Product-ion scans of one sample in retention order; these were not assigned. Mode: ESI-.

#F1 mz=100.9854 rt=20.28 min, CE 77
#m/z,RelativeIntensity
56.9955,1.00
60.9929,0.93
76.2874,0.04
77.8073,0.04

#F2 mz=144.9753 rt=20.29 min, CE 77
#m/z,RelativeIntensity
56.9955,0.11
60.9929,0.06
92.0682,0.04
99.9256,0.28
100.9257,0.05
101.0606,1.00
102.0639,0.05

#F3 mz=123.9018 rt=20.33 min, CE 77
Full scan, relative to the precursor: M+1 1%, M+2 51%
#m/z,RelativeIntensity
79.9572,0.01
92.0655,0.01
123.9018,1.00

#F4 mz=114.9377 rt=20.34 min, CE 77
#m/z,RelativeIntensity
71.0137,0.05
96.9272,0.13
114.9376,1.00

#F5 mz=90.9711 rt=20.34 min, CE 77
#m/z,RelativeIntensity
54.9002,0.08
57.0250,0.08
59.0136,0.51
59.9670,0.39
74.9906,0.51
75.9620,0.41
90.9710,1.00

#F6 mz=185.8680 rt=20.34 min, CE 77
#m/z,RelativeIntensity
78.9590,0.04
92.0639,0.05
92.0692,0.05
105.9358,1.00

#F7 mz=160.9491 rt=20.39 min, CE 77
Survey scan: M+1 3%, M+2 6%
#m/z,RelativeIntensity
60.9929,0.84
61.9882,1.00
72.9696,0.13
113.0268,0.08
135.0587,0.07

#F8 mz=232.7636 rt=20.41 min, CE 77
#m/z,RelativeIntensity
132.8676,0.75
134.8651,1.00

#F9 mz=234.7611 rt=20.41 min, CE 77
#m/z,RelativeIntensity
78.9588,0.05
132.8676,0.18
134.8652,1.00
136.8626,0.54
220.1461,0.05

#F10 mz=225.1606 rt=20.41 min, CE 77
#m/z,RelativeIntensity
81.0345,0.04
83.0501,0.08
123.9018,0.57
125.8995,1.00
127.8970,0.15

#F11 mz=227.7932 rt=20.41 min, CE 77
#m/z,RelativeIntensity
59.9851,0.12
92.0647,0.07
92.0697,0.05
125.8995,1.00
127.8971,0.86
188.9399,0.06
227.7931,0.07

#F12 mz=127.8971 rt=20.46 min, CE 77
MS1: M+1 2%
#m/z,RelativeIntensity
85.0295,0.10
92.0663,0.07
127.8972,1.00

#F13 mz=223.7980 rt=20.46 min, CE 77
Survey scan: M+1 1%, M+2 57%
#m/z,RelativeIntensity
81.0345,0.05
83.0500,0.11
123.9018,1.00
125.8995,0.95
223.7976,0.06

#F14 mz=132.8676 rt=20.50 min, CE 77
#m/z,RelativeIntensity
71.0138,0.01
115.0036,0.01
132.8676,1.00

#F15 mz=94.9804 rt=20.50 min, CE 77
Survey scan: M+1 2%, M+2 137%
#m/z,RelativeIntensity
75.9621,0.06
76.9699,1.00
77.9694,0.06
94.9804,0.46

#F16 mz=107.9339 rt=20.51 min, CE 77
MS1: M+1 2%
#m/z,RelativeIntensity
50.4818,0.04
52.3997,0.04
55.4355,0.05
107.9340,1.00

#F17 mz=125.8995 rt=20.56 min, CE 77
#m/z,RelativeIntensity
55.0477,0.01
68.0493,0.01
92.0656,0.02
101.0463,0.01
125.8995,1.00

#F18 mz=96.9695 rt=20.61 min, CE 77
#m/z,RelativeIntensity
78.9589,1.00
79.9572,0.04
96.9694,0.06

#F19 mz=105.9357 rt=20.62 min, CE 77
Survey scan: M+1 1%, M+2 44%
#m/z,RelativeIntensity
50.0995,0.02
54.1301,0.02
57.8089,0.02
65.1552,0.02
67.8293,0.02
73.4257,0.02
76.2185,0.02
78.4364,0.02
89.8152,0.02
102.3240,0.03
103.9202,0.05
105.9357,1.00

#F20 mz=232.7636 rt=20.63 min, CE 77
#m/z,RelativeIntensity
78.9588,0.08
92.0673,0.04
132.8676,0.73
134.8651,1.00

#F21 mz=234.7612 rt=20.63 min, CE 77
#m/z,RelativeIntensity
78.9588,0.08
92.0666,0.07
132.8674,0.21
134.8651,1.00
136.8625,0.51
220.1463,0.06

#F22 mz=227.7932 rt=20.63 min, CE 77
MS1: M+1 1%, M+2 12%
#m/z,RelativeIntensity
56.9956,0.08
59.9851,0.17
92.0678,0.09
125.8996,0.94
127.8971,1.00
156.8416,0.06
227.7936,0.08

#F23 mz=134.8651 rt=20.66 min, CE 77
#m/z,RelativeIntensity
78.9589,0.01
109.9420,0.01
115.0320,0.01
134.8651,1.00

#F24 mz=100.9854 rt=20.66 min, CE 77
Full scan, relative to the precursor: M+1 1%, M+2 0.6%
#m/z,RelativeIntensity
56.9956,1.00
60.9929,0.91
80.0118,0.09

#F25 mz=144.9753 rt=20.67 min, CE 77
#m/z,RelativeIntensity
56.9955,0.17
60.9929,0.06
99.9256,0.23
101.0605,1.00
102.0639,0.05

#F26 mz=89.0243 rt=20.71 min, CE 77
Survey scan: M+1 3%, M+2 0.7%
#m/z,RelativeIntensity
71.0138,0.03
87.0086,0.03
89.0242,1.00

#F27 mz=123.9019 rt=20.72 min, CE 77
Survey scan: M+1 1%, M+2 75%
#m/z,RelativeIntensity
52.0333,0.01
59.9852,0.02
92.0673,0.01
107.1194,0.01
120.1303,0.01
123.9018,1.00

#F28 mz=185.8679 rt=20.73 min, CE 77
#m/z,RelativeIntensity
78.9589,0.10
92.0679,0.04
105.9357,1.00
125.0971,0.06

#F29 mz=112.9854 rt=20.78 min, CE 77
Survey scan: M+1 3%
#m/z,RelativeIntensity
51.3831,0.05
68.4351,0.05
68.9956,1.00
84.0507,0.06
90.6130,0.05
109.6379,0.05

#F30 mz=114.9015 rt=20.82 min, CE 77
#m/z,RelativeIntensity
71.0137,0.02
92.0665,0.02
96.9270,0.08
97.9312,0.01
114.9015,1.00

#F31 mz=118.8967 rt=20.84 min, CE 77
#m/z,RelativeIntensity
59.9758,0.06
78.9588,1.00
82.8659,0.07
95.9518,0.12
99.9250,0.08
100.9231,0.26
118.8968,1.00

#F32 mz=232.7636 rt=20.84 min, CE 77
#m/z,RelativeIntensity
78.9589,0.10
132.8676,0.69
134.8651,1.00

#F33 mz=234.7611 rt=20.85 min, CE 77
#m/z,RelativeIntensity
92.0667,0.05
132.8676,0.17
134.8651,1.00
136.8625,0.45
220.1467,0.05

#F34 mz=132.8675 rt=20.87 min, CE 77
#m/z,RelativeIntensity
71.0138,0.01
115.0036,0.01
118.0474,0.01
132.8676,1.00

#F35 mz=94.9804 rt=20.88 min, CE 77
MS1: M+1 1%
#m/z,RelativeIntensity
75.9621,0.06
76.9699,1.00
77.9694,0.06
94.9804,0.48

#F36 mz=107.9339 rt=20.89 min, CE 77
#m/z,RelativeIntensity
50.7875,0.05
53.4191,0.05
56.6121,0.05
60.5236,0.06
79.8992,0.05
86.1605,0.06
107.9339,1.00

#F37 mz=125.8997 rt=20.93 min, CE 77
#m/z,RelativeIntensity
57.4769,0.01
74.3392,0.01
78.1340,0.02
92.0649,0.02
92.0703,0.02
101.2837,0.01
112.4185,0.01
125.8995,1.00

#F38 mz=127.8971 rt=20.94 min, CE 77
#m/z,RelativeIntensity
67.9310,0.07
85.0294,0.10
92.0680,0.09
102.9112,0.07
127.8971,1.00

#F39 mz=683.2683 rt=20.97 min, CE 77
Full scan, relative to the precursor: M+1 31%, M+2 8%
#m/z,RelativeIntensity
74.0528,0.47
78.9590,0.88
82.9582,0.46
219.1084,1.00
261.1308,0.94
344.1333,0.57
428.4743,0.58
575.6761,0.56
674.0059,0.66

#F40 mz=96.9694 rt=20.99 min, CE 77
#m/z,RelativeIntensity
78.9589,1.00
96.9694,0.06

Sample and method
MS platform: Thermo Q Exactive Orbitrap
Study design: Ovarian cancer cell lines OVCAR-5 and CaOV3 and their carboplatin-resistant derivatives were compared by untargeted metabolomics to find features of chemoresistance. Media-only controls, extraction blanks and pooled QCs were also run.
Run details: method: MS/MS negative mode; run type: pooled QC; material: Cultured cells; chromatography: HILIC; SeQuant ZIC-pHILIC (150 x 4.2 mm, 5 um)
Title: Chemoresistant Cancer Cell Lines are Characterized by Migratory, Amino Acid Metabolism, Protein Catabolism and IFN1 Signalling Perturbations
Accession: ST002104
